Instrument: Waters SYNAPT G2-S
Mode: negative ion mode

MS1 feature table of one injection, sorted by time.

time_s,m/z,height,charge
419,507.283,1.0e3,-
419,407.167,7.6e2,-
419,299.183,4.1e2,-
420,955.437,3.0e3,-
420,397.055,1.6e3,1
420,497.068,8.8e2,1
420,283.115,7.4e2,1
420,367.172,7.2e2,-
420,279.157,7.0e2,-
420,249.111,6.2e2,-
420,471.078,5.5e2,-
420,486.083,5.3e2,-
420,612.273,2.6e2,-
420,241.142,2.4e2,-
421,544.286,3.8e3,1
421,500.218,1.3e3,1
421,973.171,7.3e2,-
421,957.443,5.6e2,-
421,381.022,3.5e2,-
421,425.179,3.1e2,-
421,354.134,2.9e2,-
421,390.191,2.7e2,-
421,239.162,2.2e2,-
421,323.145,2.1e2,-
422,299.092,1.5e3,-
422,285.168,1.1e3,-
422,301.161,9.2e2,-
422,356.149,7.0e2,1
422,237.147,3.5e2,-
422,378.003,2.8e2,-
422,297.114,2.7e2,-
422,519.049,2.4e2,-
423,238.143,1.7e3,-
423,353.193,7.3e2,-
423,347.161,6.6e2,-
423,330.232,5.9e2,-
423,653.251,5.8e2,-
423,325.198,5.3e2,-
423,383.202,3.8e2,-
423,259.025,3.2e2,-
423,276.125,3.1e2,-
424,279.121,1.5e3,-
424,256.153,1.3e3,-
424,250.142,1.1e3,-
424,387.158,7.1e2,-
424,526.276,6.1e2,-
424,293.137,4.7e2,-
424,381.179,3.9e2,-
424,130.965,3.6e2,-
424,602.213,3.1e2,-
425,549.225,2.3e3,-
425,959.494,1.1e3,-
425,393.150,7.2e2,-
425,241.015,6.8e2,-
425,509.231,4.0e2,-
425,381.026,3.0e2,-
425,307.162,2.9e2,-
426,365.159,3.9e3,-
426,309.203,9.5e2,-
426,262.107,7.1e2,-
426,501.089,3.5e2,-
426,225.072,3.1e2,-
426,147.044,2.9e2,-
427,157.086,2.3e3,1
427,441.206,1.1e3,-
427,164.070,9.6e2,-
427,317.066,5.8e2,-
427,974.176,3.5e2,-
427,367.208,3.0e2,-
427,169.123,2.9e2,-
427,486.585,2.7e2,-
427,310.102,2.5e2,-
427,527.079,2.3e2,-
429,329.229,3.6e3,-
429,270.168,2.7e3,-
429,331.172,1.5e3,-
429,268.152,1.1e3,-
429,218.995,7.7e2,-
429,388.120,5.7e2,-
429,183.138,4.0e2,-
429,602.221,2.7e2,-
429,471.579,2.6e2,-
430,1009.479,3.1e3,1
430,376.992,2.0e3,1
430,264.122,2.0e3,-
430,395.134,1.1e3,-
430,308.123,9.8e2,-
430,359.182,9.6e2,-
430,297.037,4.9e2,-
430,407.163,3.2e2,-
431,225.148,2.4e3,-
431,365.192,1.1e3,-
431,307.188,9.8e2,-
431,956.449,7.8e2,-
431,411.197,6.5e2,-
431,351.051,6.1e2,-
431,265.145,2.9e2,-
431,337.159,2.9e2,-
431,327.087,2.9e2,-
431,395.002,2.5e2,-
431,235.133,2.5e2,-
432,427.064,2.4e3,1
432,295.152,2.2e3,1
432,395.131,8.9e2,-
432,425.175,7.9e2,-
432,301.079,7.1e2,-
432,370.164,3.8e2,-
432,276.004,3.4e2,-
432,365.999,2.6e2,-
432,165.074,2.1e2,-
433,360.997,1.3e3,-
433,319.118,7.5e2,1
433,353.195,7.1e2,-
433,527.034,4.3e2,-
433,439.156,4.3e2,-
433,953.418,4.0e2,-
433,619.301,3.8e2,-
433,361.127,3.1e2,-
434,289.018,1.2e3,-
434,349.034,7.9e2,-
434,174.955,5.8e2,-
434,361.136,4.5e2,-
434,565.257,3.7e2,-
434,258.036,2.9e2,-
434,224.048,2.7e2,-
434,228.007,2.5e2,-
435,275.002,2.2e3,-
435,228.158,1.2e3,-
435,377.229,9.2e2,-
435,342.134,7.7e2,-
435,547.005,5.1e2,-
435,391.145,4.6e2,-
435,281.044,3.6e2,-
435,379.043,3.0e2,-
435,981.483,2.5e2,-
435,239.126,2.4e2,-
435,666.309,2.3e2,-
436,195.137,3.2e3,1
436,277.018,1.8e3,1
436,240.158,8.3e2,-
436,268.035,7.9e2,-
436,360.142,4.8e2,-
436,514.062,3.7e2,-
436,634.223,2.7e2,-
436,391.007,2.7e2,-
437,411.972,9.7e2,-
437,328.119,8.7e2,-
437,417.189,5.4e2,-
437,395.201,4.4e2,1
437,265.142,4.3e2,-
437,598.238,4.0e2,-
437,197.062,3.2e2,-
437,501.223,3.2e2,-
438,413.176,2.5e3,-
438,243.159,1.2e3,-
438,582.263,1.2e3,1
438,252.159,9.1e2,-
438,231.031,6.1e2,1
438,369.186,4.0e2,-
438,223.037,3.6e2,-
438,1029.558,3.5e2,-
438,943.160,2.7e2,-
438,297.035,2.4e2,-
439,311.183,2.3e3,-
439,553.093,1.8e3,1
439,231.032,9.3e2,1
439,314.103,4.5e2,-
439,356.149,4.5e2,-
439,612.239,3.5e2,-
439,257.009,3.4e2,-
439,484.265,3.1e2,-
439,296.613,2.1e2,-
441,267.063,3.9e3,1
441,252.040,1.5e3,1
441,365.191,7.9e2,-
441,323.148,4.4e2,-
441,407.166,3.9e2,-
441,500.222,3.9e2,-
441,311.220,3.2e2,-
441,473.143,2.2e2,-
442,513.063,2.0e3,-
442,253.142,1.2e3,-
442,1083.520,5.1e2,-
442,675.325,4.3e2,-
442,279.157,3.9e2,-
442,195.044,3.8e2,-
442,384.154,3.4e2,-
442,394.190,3.2e2,-
442,977.420,2.3e2,-
442,533.223,2.2e2,-
443,496.266,4.3e3,1
443,227.127,2.0e3,-
443,377.028,1.6e3,1
443,264.122,1.1e3,-
443,393.150,8.1e2,-
443,254.995,6.5e2,-
443,297.073,5.0e2,-
443,287.998,4.2e2,-
443,354.121,2.9e2,-
443,175.039,2.5e2,-
443,954.437,2.2e2,-
443,367.008,2.2e2,-
444,309.131,1.1e3,1
444,193.085,6.5e2,-
444,377.192,6.2e2,-
444,393.023,5.9e2,1
444,353.029,4.5e2,-
444,314.048,3.8e2,-
444,267.155,3.1e2,-
444,469.160,2.5e2,-
444,573.118,2.4e2,-
445,1067.523,4.1e3,1
445,447.234,1.8e3,1
445,195.068,4.5e2,-
445,237.148,2.9e2,-
445,957.453,2.8e2,-
445,367.208,2.8e2,-
445,470.179,2.2e2,-
446,525.026,2.9e3,1
446,409.181,3.4e2,-
446,283.022,3.0e2,-
446,474.078,2.7e2,-
447,380.969,2.0e3,1
447,265.105,4.9e2,-
447,973.174,4.2e2,-
447,499.170,3.7e2,-
447,301.015,3.2e2,-
447,481.167,2.7e2,-
448,407.002,2.7e3,-
448,353.120,9.7e2,-
448,344.149,5.7e2,-
448,207.136,2.5e2,-
449,364.992,2.2e3,1
449,285.037,1.6e3,1
449,408.997,3.1e2,-
449,637.288,3.1e2,-
450,1037.512,2.3e3,-
450,1083.518,1.4e3,-
450,525.238,8.6e2,1
450,233.116,5.1e2,-
450,1105.502,2.5e2,-
450,350.002,2.2e2,-
452,361.161,6.3e2,-
452,389.189,5.2e2,-
453,311.219,4.5e3,1
453,207.068,2.2e3,-
453,284.029,1.8e3,-
453,349.034,7.3e2,-
453,329.102,6.4e2,-
453,403.171,6.1e2,-
453,547.008,5.9e2,-
453,400.990,4.4e2,-
453,405.186,2.3e2,-
453,431.162,2.3e2,-
453,267.122,2.3e2,-
454,363.177,4.4e3,1
454,351.177,3.0e3,1
454,580.315,6.2e2,-
454,349.199,4.5e2,-
454,395.201,4.4e2,-
454,313.057,4.3e2,-
455,183.101,1.2e3,-
455,290.140,8.2e2,-
455,277.105,6.0e2,-
455,624.311,3.4e2,-
455,588.202,3.2e2,-
455,392.986,2.3e2,-
456,285.074,2.6e3,1
456,366.031,9.1e2,-
456,208.070,3.4e2,-
456,953.404,3.3e2,-
456,379.206,3.2e2,-
456,367.172,2.8e2,-
456,366.195,2.6e2,-
456,345.165,2.2e2,-
456,293.176,2.2e2,-
457,349.161,2.5e3,1
457,315.250,4.2e2,-
457,391.185,3.6e2,-
457,314.102,2.2e2,-
458,313.108,7.0e2,-
458,193.089,6.5e2,-
458,954.422,5.4e2,1
458,514.066,4.8e2,-
458,358.127,2.9e2,-
459,309.203,1.2e3,1
459,309.097,1.0e3,-
459,335.183,5.5e2,-
459,359.058,4.5e2,-
459,400.079,4.1e2,-
459,291.194,2.6e2,-
460,365.191,1.0e3,-
460,309.168,7.7e2,-
460,714.159,3.2e2,-
460,333.203,3.1e2,-
460,302.140,2.5e2,-
460,549.222,2.4e2,-
460,486.078,2.2e2,-
461,335.144,2.7e2,-
463,535.246,2.5e3,-
463,499.211,5.6e2,-
463,223.168,4.6e2,-
463,535.044,4.2e2,-
463,343.047,3.1e2,-
463,386.159,2.9e2,-
463,311.146,2.9e2,-
463,339.196,2.3e2,-
464,953.421,1.1e3,-
464,471.583,2.3e2,-
465,301.154,7.9e2,-
465,500.219,4.2e2,-
465,433.220,2.9e2,-
465,547.000,2.6e2,-
465,530.065,2.2e2,-
466,351.049,1.5e3,1
466,342.131,2.7e2,-
467,351.177,3.2e3,1
467,793.386,1.5e3,1
467,199.995,5.1e2,-
467,417.187,2.8e2,-
467,378.007,2.7e2,-
467,815.368,2.2e2,-
468,794.387,6.6e2,-
468,541.021,6.6e2,-
469,275.093,9.4e2,1
469,471.078,4.9e2,-
469,258.990,4.0e2,-
469,791.367,4.0e2,-
469,377.153,3.7e2,-
469,349.999,2.4e2,-
470,293.136,2.3e3,1
470,411.973,4.8e2,-
470,530.060,2.5e2,-
471,401.154,8.8e2,-
471,323.018,2.8e2,-
472,313.234,4.1e3,-
472,346.165,3.5e3,1
472,547.013,2.8e2,-
474,283.059,2.3e3,1
474,268.034,4.5e2,-
474,499.711,3.2e2,-
474,474.081,3.1e2,-
474,385.073,3.0e2,-
474,309.170,2.4e2,-
475,311.220,2.5e3,1
475,379.008,1.2e3,-
475,529.058,8.5e2,-
475,333.129,3.9e2,-
475,403.042,3.8e2,-
475,379.172,3.6e2,-
476,445.217,1.4e3,-
476,236.094,6.4e2,-
476,333.132,2.9e2,-
476,121.028,2.7e2,-
477,296.094,3.1e2,-
477,535.046,2.9e2,-
477,499.169,2.8e2,-
477,555.033,2.3e2,-
478,351.177,1.8e3,1
478,377.192,9.7e2,-
478,954.428,5.4e2,-
478,355.118,4.7e2,-
478,515.063,3.2e2,-
478,373.160,3.2e2,-
479,335.183,2.8e3,1
479,303.122,6.7e2,-
479,895.382,6.7e2,1
479,253.048,3.2e2,-
479,447.234,2.7e2,-
480,800.368,1.9e3,-
480,351.014,6.1e2,-
480,303.124,5.7e2,-
480,341.104,2.2e2,-
481,361.074,9.7e2,1
482,313.235,5.7e2,-
482,305.138,4.9e2,-
482,375.177,3.7e2,-
483,315.251,1.5e3,-
483,793.388,1.1e3,-
483,379.206,3.6e2,-
485,445.218,2.8e3,-
485,311.220,3.7e2,-
485,896.382,3.6e2,1
485,259.062,3.6e2,-
486,293.209,3.2e3,-
486,309.203,5.6e2,-
486,361.196,4.6e2,-
486,343.246,4.5e2,-
486,275.058,3.8e2,-
486,185.116,3.2e2,-
487,237.112,1.2e3,-
487,499.713,3.4e2,-
488,269.045,6.0e2,-
488,459.233,3.1e2,-
488,279.121,2.2e2,-
489,315.251,3.5e3,-
489,702.268,1.5e3,1
489,474.077,3.7e2,-
489,199.996,3.7e2,-
489,210.086,2.9e2,-
